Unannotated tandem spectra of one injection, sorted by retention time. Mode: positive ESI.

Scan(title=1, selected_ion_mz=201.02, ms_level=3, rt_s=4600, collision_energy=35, msms=[(115.122,5.9),(142.944,50.3),(158.947,8.9),(171.077,100.0),(173.025,24.8)])

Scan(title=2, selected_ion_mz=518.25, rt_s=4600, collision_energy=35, msms=[(194.093,7.4),(307.047,32.6),(387.060,4.1),(404.762,4.6),(460.662,4.8),(500.127,100.0)])

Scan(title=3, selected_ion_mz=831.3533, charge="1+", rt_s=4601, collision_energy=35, msms=[(427.336,100.0),(704.332,6.2),(717.689,4.3),(755.619,4.1),(764.804,6.2),(768.611,4.1),(771.105,9.9),(771.983,10.1),(795.367,19.6),(797.317,4.9),(812.763,9.8)])

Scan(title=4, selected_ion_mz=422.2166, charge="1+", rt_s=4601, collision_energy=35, msms=[(155.031,12.8),(207.232,18.6),(235.263,12.7),(239.207,26.1),(247.057,13.6),(265.323,14.5),(280.932,12.9),(336.980,26.3),(355.226,31.1),(358.253,11.5),(361.171,14.6),(369.269,11.9),(372.677,30.1),(375.278,12.6),(377.366,29.1),(387.022,17.2),(390.102,42.1),(390.930,16.1),(394.392,12.5),(403.458,24.1),(404.324,100.0),(405.180,62.9)])

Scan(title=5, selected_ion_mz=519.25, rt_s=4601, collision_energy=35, msms=[(227.069,12.9),(271.152,13.8),(292.351,6.6),(301.246,13.9),(306.695,52.4),(308.015,26.9),(315.149,16.1),(324.175,17.5),(345.324,8.4),(421.066,6.4),(434.449,10.6),(445.458,7.7),(469.867,8.3),(472.798,11.7),(473.462,9.6),(481.392,7.5),(483.516,6.8),(487.568,13.0),(500.493,83.9),(501.225,100.0),(502.388,13.7),(506.785,18.1)])

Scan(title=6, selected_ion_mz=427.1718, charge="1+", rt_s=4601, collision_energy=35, msms=[(176.020,14.4),(203.053,25.6),(204.914,19.2),(213.072,9.8),(216.001,100.0),(217.094,18.0),(233.144,14.6),(265.210,4.2),(342.753,5.0),(379.204,19.3),(381.300,5.4),(385.686,4.8),(395.227,6.2),(396.035,4.9),(397.024,5.1),(397.953,4.6),(408.167,5.9),(409.333,22.3),(410.439,5.9),(412.128,4.3),(417.491,7.6),(418.163,8.8)])

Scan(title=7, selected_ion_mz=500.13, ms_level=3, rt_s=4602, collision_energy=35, msms=[(193.220,11.0),(193.889,11.0),(219.515,9.5),(292.342,13.7),(305.787,5.5),(306.939,100.0),(318.374,5.4),(352.408,5.8),(359.312,16.8),(386.428,21.0),(437.291,4.4),(470.497,7.5),(493.376,5.6)])

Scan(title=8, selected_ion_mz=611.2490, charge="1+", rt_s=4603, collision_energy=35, msms=[(299.234,36.3),(304.259,4.9),(308.237,5.1),(313.220,10.1),(325.207,14.7),(430.307,27.1),(450.343,6.0),(476.294,100.0),(538.347,6.9),(539.443,4.6),(549.382,4.5),(567.402,8.4),(583.454,23.0),(593.500,14.5)])

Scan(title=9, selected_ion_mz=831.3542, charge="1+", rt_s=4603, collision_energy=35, msms=[(427.267,100.0)])

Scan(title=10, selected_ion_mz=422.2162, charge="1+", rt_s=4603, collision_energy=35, msms=[(135.011,18.3),(201.844,20.1),(279.248,22.2),(281.322,16.8),(282.954,23.1),(307.061,29.9),(336.894,30.8),(351.149,17.2),(359.024,25.9),(372.994,60.5),(376.272,28.6),(377.391,51.1),(381.284,21.3),(387.258,32.6),(390.691,58.7),(394.309,17.8),(403.262,42.8),(404.185,33.6),(405.056,100.0),(406.208,17.7),(407.288,27.0),(408.806,47.2)])

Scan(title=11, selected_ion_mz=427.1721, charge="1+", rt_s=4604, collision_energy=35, msms=[(176.068,6.9),(203.094,28.4),(204.997,14.2),(212.983,8.0),(214.222,4.0),(215.037,4.3),(216.080,100.0),(217.130,25.0),(233.024,11.0),(375.807,5.5),(379.092,21.2),(394.043,4.7),(395.102,5.9),(396.126,9.1),(397.218,8.6),(408.405,8.6),(409.349,27.3),(412.073,8.9)])

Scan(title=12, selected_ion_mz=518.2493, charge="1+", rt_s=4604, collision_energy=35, msms=[(180.893,5.6),(183.921,4.1),(195.079,13.0),(220.927,4.1),(226.157,5.4),(307.026,40.8),(307.990,26.6),(351.344,5.0),(358.037,5.4),(359.272,4.1),(386.949,13.7),(428.475,6.4),(451.210,4.6),(455.267,8.7),(469.314,6.7),(473.213,5.3),(482.657,9.3),(487.468,12.8),(500.309,48.7),(501.062,100.0),(501.867,12.5),(503.083,21.0)])

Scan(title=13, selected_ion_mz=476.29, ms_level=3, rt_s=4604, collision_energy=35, msms=[(343.257,5.1),(412.421,5.0),(416.224,9.9),(458.297,100.0)])

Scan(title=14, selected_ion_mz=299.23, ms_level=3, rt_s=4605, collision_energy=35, msms=[(199.074,12.5),(211.383,57.4),(212.069,21.8),(225.079,8.5),(227.168,92.4),(239.134,100.0),(240.089,89.3),(253.034,8.2),(254.039,11.9),(256.250,19.3),(266.269,20.8),(271.239,73.5),(281.336,49.0)])

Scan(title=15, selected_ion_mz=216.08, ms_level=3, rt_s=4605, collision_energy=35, msms=[(128.102,27.8),(185.210,13.5),(200.970,100.0)])

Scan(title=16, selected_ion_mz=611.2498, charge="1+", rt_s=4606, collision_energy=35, msms=[(299.161,25.4),(313.215,6.7),(325.179,8.3),(386.181,5.3),(430.310,15.9),(450.283,4.4),(476.291,100.0),(567.394,5.4),(583.359,20.3),(593.315,17.5)])

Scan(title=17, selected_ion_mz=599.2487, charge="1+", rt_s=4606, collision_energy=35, msms=[(304.230,20.3),(418.353,10.7),(464.288,32.1),(465.360,14.0),(539.323,4.7),(555.377,22.3),(563.311,11.6),(571.370,100.0),(572.457,15.7),(581.277,64.3),(582.486,5.5),(584.262,7.9)])

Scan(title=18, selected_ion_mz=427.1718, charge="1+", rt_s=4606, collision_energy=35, msms=[(174.090,4.8),(185.134,7.5),(202.969,24.5),(204.926,18.5),(206.153,4.5),(215.977,100.0),(217.019,29.2),(233.128,15.2),(285.134,4.4),(307.339,4.1),(314.089,5.6),(327.056,11.1),(337.360,4.7),(355.374,16.9),(356.257,7.8),(366.985,5.6),(379.300,48.6),(381.341,10.0),(397.249,19.0),(409.064,35.4),(412.197,5.3)])

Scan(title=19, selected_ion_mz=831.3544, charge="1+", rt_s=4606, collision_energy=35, msms=[(251.239,10.1),(339.157,6.0),(423.730,13.2),(427.262,81.6),(428.266,100.0),(452.377,10.4),(462.199,5.1),(488.838,8.8),(520.067,6.6),(538.193,10.5),(595.523,5.9),(642.364,8.7),(679.403,7.8),(717.561,4.7),(758.157,4.8),(771.220,14.8),(778.025,9.8),(796.395,19.2),(814.867,22.2),(815.544,40.1),(817.902,7.1),(829.004,11.2)])

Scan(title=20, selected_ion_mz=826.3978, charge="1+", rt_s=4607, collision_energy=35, msms=[(331.171,40.8),(331.908,23.2),(341.241,33.7),(413.242,34.2),(482.272,10.2),(492.175,16.3),(619.527,5.6),(646.673,92.4),(663.757,26.3),(709.633,38.7),(710.739,36.1),(715.401,16.5),(725.743,57.8),(740.635,31.7),(765.233,24.6),(781.236,8.4),(789.892,22.7),(797.090,8.4),(807.496,42.2),(808.402,100.0),(809.204,41.5)])

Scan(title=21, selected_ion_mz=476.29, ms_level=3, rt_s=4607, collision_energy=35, msms=[(253.235,4.9),(343.305,16.2),(414.398,5.9),(458.272,100.0)])

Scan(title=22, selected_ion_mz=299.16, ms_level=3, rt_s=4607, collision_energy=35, msms=[(201.300,5.2),(212.170,11.2),(225.132,11.3),(227.123,10.9),(235.254,4.8),(239.140,8.5),(240.202,36.8),(253.271,7.2),(255.229,4.0),(257.537,5.0),(268.305,5.9),(269.430,13.3),(271.256,100.0),(281.282,36.7),(284.283,22.9)])

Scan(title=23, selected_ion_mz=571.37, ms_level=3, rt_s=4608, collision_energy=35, msms=[(297.129,5.4),(304.136,32.9),(305.229,6.4),(362.322,9.9),(372.303,4.8),(390.353,24.0),(404.337,8.4),(406.360,7.5),(448.306,10.3),(449.349,11.9),(464.316,100.0),(465.397,46.3),(498.314,7.6),(499.353,11.4),(509.415,7.5),(525.500,5.5),(527.407,30.6),(528.321,8.8),(543.405,22.9),(553.321,23.0),(554.338,8.3),(556.295,16.2)])

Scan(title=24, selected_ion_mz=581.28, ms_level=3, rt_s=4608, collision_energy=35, msms=[(481.303,6.6),(507.385,7.3),(508.412,6.1),(521.199,12.2),(522.335,5.4),(535.299,6.7),(539.241,6.8),(553.337,37.5),(554.549,16.9),(563.304,100.0),(564.357,9.7),(566.370,20.4)])

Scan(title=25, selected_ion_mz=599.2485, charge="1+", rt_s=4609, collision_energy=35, msms=[(304.119,23.9),(418.193,20.2),(448.284,4.9),(464.267,45.9),(465.392,17.6),(526.387,4.2),(527.447,4.4),(539.288,4.1),(553.453,6.0),(555.413,18.5),(563.376,6.4),(571.313,100.0),(572.384,13.4),(580.466,8.1),(581.382,52.1),(582.486,9.1),(584.357,9.6)])

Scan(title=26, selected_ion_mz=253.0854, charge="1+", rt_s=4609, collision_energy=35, msms=[(125.038,6.8),(128.979,5.1),(133.146,4.1),(150.970,100.0),(152.009,5.4),(155.132,9.8),(181.891,5.8),(197.184,18.6),(207.064,16.5),(211.148,12.4),(217.188,16.6),(225.131,18.5),(226.148,6.2),(234.273,9.8),(235.160,42.7),(238.174,18.3)])

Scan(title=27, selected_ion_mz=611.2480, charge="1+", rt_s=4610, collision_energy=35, msms=[(299.170,13.3),(386.215,5.5),(430.385,5.9),(476.287,100.0),(583.432,18.8),(593.237,6.4)])

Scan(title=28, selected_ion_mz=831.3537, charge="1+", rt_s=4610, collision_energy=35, msms=[(295.271,8.1),(313.163,6.6),(427.261,57.5),(428.371,27.6),(489.375,7.6),(518.033,4.8),(582.525,5.8),(629.476,4.7),(633.437,4.6),(689.635,4.5),(709.269,5.1),(710.799,4.1),(727.543,6.7),(751.010,4.9),(813.877,18.5),(815.297,100.0),(817.431,7.8)])

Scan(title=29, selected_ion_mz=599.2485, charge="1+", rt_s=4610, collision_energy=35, msms=[(304.198,23.6),(305.175,4.3),(418.248,16.5),(419.314,6.5),(464.258,31.9),(465.294,30.7),(466.233,5.5),(553.422,4.6),(555.343,10.6),(556.423,4.5),(557.354,4.2),(571.349,100.0),(572.356,42.9),(573.428,4.8),(581.393,38.9),(582.367,16.4),(583.480,4.6),(584.318,7.2)])

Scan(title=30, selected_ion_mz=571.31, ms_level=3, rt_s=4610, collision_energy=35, msms=[(304.203,35.6),(319.362,5.0),(347.107,7.0),(375.356,5.3),(390.180,28.1),(406.222,6.2),(448.462,9.3),(449.389,5.7),(464.317,100.0),(465.386,30.2),(483.426,6.1),(497.157,5.4),(498.338,6.6),(499.361,12.5),(511.299,7.3),(512.560,5.7),(527.420,24.9),(528.476,7.2),(543.376,24.2),(553.371,29.6),(554.455,17.2),(556.470,17.7)])

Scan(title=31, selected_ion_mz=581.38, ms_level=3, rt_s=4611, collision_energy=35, msms=[(465.422,4.4),(521.375,12.3),(535.486,17.1),(537.275,6.8),(539.373,10.6),(553.330,29.7),(554.342,13.1),(563.304,100.0),(566.300,33.4)])

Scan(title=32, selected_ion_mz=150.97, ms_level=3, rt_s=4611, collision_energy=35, msms=[(122.796,100.0)])

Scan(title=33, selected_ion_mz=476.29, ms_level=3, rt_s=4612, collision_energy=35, msms=[(343.240,28.2),(414.436,5.2),(416.388,5.0),(440.324,5.9),(458.249,100.0)])

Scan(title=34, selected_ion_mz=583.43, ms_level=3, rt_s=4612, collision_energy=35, msms=[(343.351,10.6),(358.305,10.2),(373.392,7.2),(384.279,12.9),(402.396,33.6),(416.201,7.9),(418.350,6.6),(432.383,8.7),(450.357,6.5),(451.500,5.3),(476.437,12.2),(495.241,7.3),(510.794,5.5),(523.511,9.7),(524.424,10.6),(537.489,7.7),(539.434,53.9),(547.405,30.4),(553.972,8.3),(565.434,100.0),(566.617,10.0),(568.605,15.9)])

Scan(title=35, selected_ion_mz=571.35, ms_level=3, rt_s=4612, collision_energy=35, msms=[(304.234,31.3),(305.201,4.2),(362.255,5.7),(375.407,7.0),(390.245,20.5),(391.377,9.6),(403.465,5.9),(404.293,5.1),(406.357,5.6),(447.292,4.5),(464.293,100.0),(465.278,39.8),(466.422,11.6),(499.472,8.0),(509.450,7.6),(511.472,6.5),(527.448,24.2),(528.459,8.8),(543.423,16.7),(553.414,23.5),(554.340,12.5),(556.390,11.6)])

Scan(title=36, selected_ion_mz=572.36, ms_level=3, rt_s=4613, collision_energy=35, msms=[(231.054,5.3),(299.279,6.4),(304.148,15.8),(305.211,28.8),(363.106,7.0),(390.328,19.8),(391.401,26.6),(404.995,8.1),(406.304,7.8),(407.235,6.9),(459.033,6.0),(463.626,9.7),(464.322,35.6),(465.266,100.0),(466.323,34.4),(467.540,5.5),(512.213,6.2),(527.191,4.9),(528.342,18.2),(544.373,31.5),(554.481,26.0),(555.444,14.7)])

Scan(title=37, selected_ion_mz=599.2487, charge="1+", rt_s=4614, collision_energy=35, msms=[(304.174,24.1),(319.257,4.3),(418.225,11.7),(464.293,50.3),(465.255,12.0),(466.319,4.4),(555.513,8.1),(557.469,8.7),(571.348,100.0),(572.291,16.1),(580.577,4.4),(581.327,29.4),(582.359,7.3),(584.483,6.0)])

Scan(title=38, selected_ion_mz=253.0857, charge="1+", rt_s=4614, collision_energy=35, msms=[(94.952,15.3),(123.058,15.5),(126.915,7.0),(146.068,5.0),(151.004,100.0),(152.055,7.3),(175.098,17.8),(179.093,9.1),(183.226,5.5),(209.212,6.5),(210.969,50.0),(216.980,36.3),(224.936,25.3),(225.969,20.6),(234.135,18.9),(235.192,63.0),(238.169,36.5)])

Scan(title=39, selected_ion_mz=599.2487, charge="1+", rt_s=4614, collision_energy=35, msms=[(304.178,21.6),(418.275,17.0),(419.234,4.7),(448.323,5.0),(449.345,4.0),(464.280,50.0),(465.306,33.0),(527.456,4.4),(553.401,4.2),(554.458,4.3),(555.336,7.3),(556.400,5.4),(557.395,10.7),(571.348,100.0),(572.324,44.3),(581.403,27.6),(582.414,14.2),(584.306,7.8)])

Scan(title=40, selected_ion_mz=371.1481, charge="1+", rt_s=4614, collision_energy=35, msms=[(135.010,5.0),(235.118,4.1),(303.234,12.3),(321.123,19.5),(353.132,100.0)])

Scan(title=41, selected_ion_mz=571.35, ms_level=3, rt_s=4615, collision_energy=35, msms=[(297.286,5.7),(304.167,28.4),(316.335,5.3),(347.268,7.0),(372.296,5.7),(390.215,17.2),(391.320,5.7),(406.279,8.9),(448.110,9.4),(464.269,100.0),(465.275,25.8),(466.319,6.8),(498.692,5.4),(499.497,10.3),(510.546,5.3),(511.523,6.4),(527.425,15.9),(528.570,5.8),(543.519,20.8),(553.356,16.3),(554.519,8.2),(556.573,6.9)])

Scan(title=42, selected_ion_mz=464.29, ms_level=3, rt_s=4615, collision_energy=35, msms=[(283.102,18.2),(284.167,42.9),(290.357,6.8),(295.978,11.0),(304.177,33.4),(332.341,8.4),(360.010,17.6),(361.203,9.3),(386.312,9.1),(391.166,55.6),(392.214,13.0),(402.430,12.4),(404.364,100.0),(405.163,17.7),(418.202,11.5),(419.435,8.1),(420.395,38.5),(428.107,14.9),(446.259,78.5),(447.140,36.3),(449.256,20.4),(450.387,6.8)])

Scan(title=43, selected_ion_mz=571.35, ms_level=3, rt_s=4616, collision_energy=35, msms=[(297.294,9.1),(302.301,8.6),(304.214,44.8),(346.470,8.6),(376.967,8.6),(390.269,26.7),(391.442,10.8),(426.311,7.3),(448.169,14.1),(464.262,100.0),(465.402,74.1),(466.220,19.4),(467.566,7.6),(479.792,7.7),(499.478,20.1),(511.320,7.3),(527.478,22.0),(528.416,24.0),(543.394,21.9),(544.527,28.9),(553.348,20.7),(554.294,30.1)])

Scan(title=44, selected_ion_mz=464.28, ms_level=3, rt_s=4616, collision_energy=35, msms=[(283.352,20.9),(284.230,36.8),(285.364,8.5),(286.222,8.7),(299.257,10.0),(304.225,23.6),(343.306,17.0),(344.369,8.3),(391.259,36.8),(392.418,14.6),(404.277,100.0),(405.157,18.9),(418.304,11.5),(419.423,16.7),(420.288,16.9),(421.328,11.3),(428.483,13.2),(446.245,60.0),(447.228,46.5),(448.158,14.6),(449.367,24.6),(450.331,10.8)])

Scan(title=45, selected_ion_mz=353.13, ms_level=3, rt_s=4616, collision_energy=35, msms=[(148.971,4.5),(177.085,4.4),(293.277,15.5),(303.136,57.7),(305.153,4.5),(321.117,100.0),(335.265,47.5)])

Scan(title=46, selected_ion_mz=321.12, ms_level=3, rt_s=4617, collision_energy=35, msms=[(293.202,28.9),(303.217,100.0)])

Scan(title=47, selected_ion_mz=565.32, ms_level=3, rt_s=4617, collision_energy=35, msms=[(397.226,4.3),(523.328,100.0),(537.372,13.0),(547.312,15.4),(548.263,7.1),(550.327,59.2)])

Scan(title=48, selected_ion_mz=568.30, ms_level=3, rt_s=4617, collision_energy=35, msms=[(481.350,4.8),(495.272,5.2),(509.345,21.4),(510.421,5.1),(553.331,100.0),(554.339,15.3)])

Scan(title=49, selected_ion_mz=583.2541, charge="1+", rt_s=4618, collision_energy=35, msms=[(343.091,4.3),(402.266,18.7),(523.367,7.5),(548.335,14.0),(565.320,100.0),(566.250,11.2),(568.315,82.8),(569.415,21.0)])

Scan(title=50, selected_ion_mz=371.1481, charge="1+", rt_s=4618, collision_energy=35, msms=[(135.036,5.7),(235.026,4.9),(303.231,9.1),(321.155,16.1),(335.247,5.4),(353.220,100.0)])

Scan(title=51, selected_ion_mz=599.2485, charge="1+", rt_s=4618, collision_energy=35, msms=[(304.272,19.9),(418.244,14.6),(448.360,5.8),(464.227,82.6),(465.273,42.5),(466.327,5.0),(553.397,4.4),(555.346,8.5),(556.375,5.9),(557.355,18.4),(558.350,7.5),(571.303,100.0),(572.445,41.4),(581.346,24.5),(582.339,16.1),(584.308,4.8)])

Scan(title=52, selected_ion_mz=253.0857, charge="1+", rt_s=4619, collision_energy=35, msms=[(108.954,7.8),(118.900,4.4),(124.074,8.0),(128.972,25.9),(151.011,100.0),(152.013,8.3),(157.068,6.4),(179.079,8.0),(181.089,5.0),(183.132,4.7),(186.240,7.2),(188.148,5.1),(197.061,5.1),(207.106,19.7),(211.808,4.2),(217.026,16.5),(225.103,18.7),(225.951,5.2),(235.106,52.6),(238.022,10.4),(244.130,9.3),(251.238,4.7)])

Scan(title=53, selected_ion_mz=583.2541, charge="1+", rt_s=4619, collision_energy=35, msms=[(402.267,15.7),(403.408,5.4),(523.403,7.3),(524.406,4.0),(548.336,12.4),(549.239,4.1),(565.372,97.6),(566.358,60.9),(568.281,100.0),(569.300,39.3),(570.389,6.3)])

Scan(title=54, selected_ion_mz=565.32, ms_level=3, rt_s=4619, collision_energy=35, msms=[(397.347,4.0),(523.313,100.0),(537.378,14.7),(547.291,13.4),(548.351,9.3),(550.280,48.9)])

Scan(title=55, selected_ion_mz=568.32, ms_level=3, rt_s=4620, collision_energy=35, msms=[(481.419,5.4),(495.440,4.3),(509.318,23.5),(553.317,100.0),(554.425,12.7)])

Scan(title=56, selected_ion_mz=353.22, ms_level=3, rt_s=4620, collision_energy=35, msms=[(293.180,16.9),(303.148,64.6),(321.107,100.0),(335.231,44.7)])

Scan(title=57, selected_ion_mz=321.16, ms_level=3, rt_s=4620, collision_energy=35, msms=[(293.195,31.4),(303.244,100.0)])

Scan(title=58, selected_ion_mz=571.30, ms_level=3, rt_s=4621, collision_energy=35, msms=[(297.259,8.3),(304.179,13.9),(390.334,9.2),(406.570,5.7),(464.252,100.0),(465.276,20.2),(498.427,5.5),(499.409,5.3),(527.465,11.8),(528.405,6.5),(543.421,13.8),(544.356,4.4),(553.416,12.2),(554.350,6.1)])

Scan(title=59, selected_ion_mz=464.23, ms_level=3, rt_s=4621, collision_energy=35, msms=[(283.075,14.1),(284.302,19.8),(285.536,6.3),(297.121,7.1),(304.202,30.5),(343.262,43.7),(347.192,8.7),(386.433,15.0),(391.237,31.2),(392.262,15.3),(402.215,13.8),(404.292,100.0),(405.276,25.7),(406.198,6.3),(420.206,44.9),(421.462,14.3),(428.356,13.2),(446.302,85.4),(447.393,33.5),(448.380,15.6),(449.334,16.2),(450.152,7.5)])

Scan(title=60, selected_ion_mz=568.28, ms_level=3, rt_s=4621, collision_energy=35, msms=[(481.410,4.5),(495.487,7.1),(509.356,20.4),(510.373,4.7),(553.320,100.0),(554.424,26.1)])

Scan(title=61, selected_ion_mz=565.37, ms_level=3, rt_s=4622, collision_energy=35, msms=[(506.339,5.9),(522.259,10.6),(523.357,100.0),(524.313,26.5),(537.315,12.7),(547.299,12.6),(548.376,8.6),(550.285,66.5),(551.455,29.6)])

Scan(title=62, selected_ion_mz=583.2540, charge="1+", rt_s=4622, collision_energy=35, msms=[(402.382,15.9),(403.310,4.3),(523.391,5.1),(548.280,11.9),(549.306,4.3),(565.355,95.8),(566.337,58.6),(568.313,100.0),(569.315,34.8),(570.295,5.7)])

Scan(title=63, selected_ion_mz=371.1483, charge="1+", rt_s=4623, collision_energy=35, msms=[(135.064,4.5),(303.178,9.8),(321.146,17.7),(335.185,4.4),(353.150,100.0)])

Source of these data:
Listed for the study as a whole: food metagenome, blank sample
Mass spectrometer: LTQ-FT (Thermo Fisher Scientific)
Sample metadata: food: Pork sausage Vienna; organism: food metagenome
Title: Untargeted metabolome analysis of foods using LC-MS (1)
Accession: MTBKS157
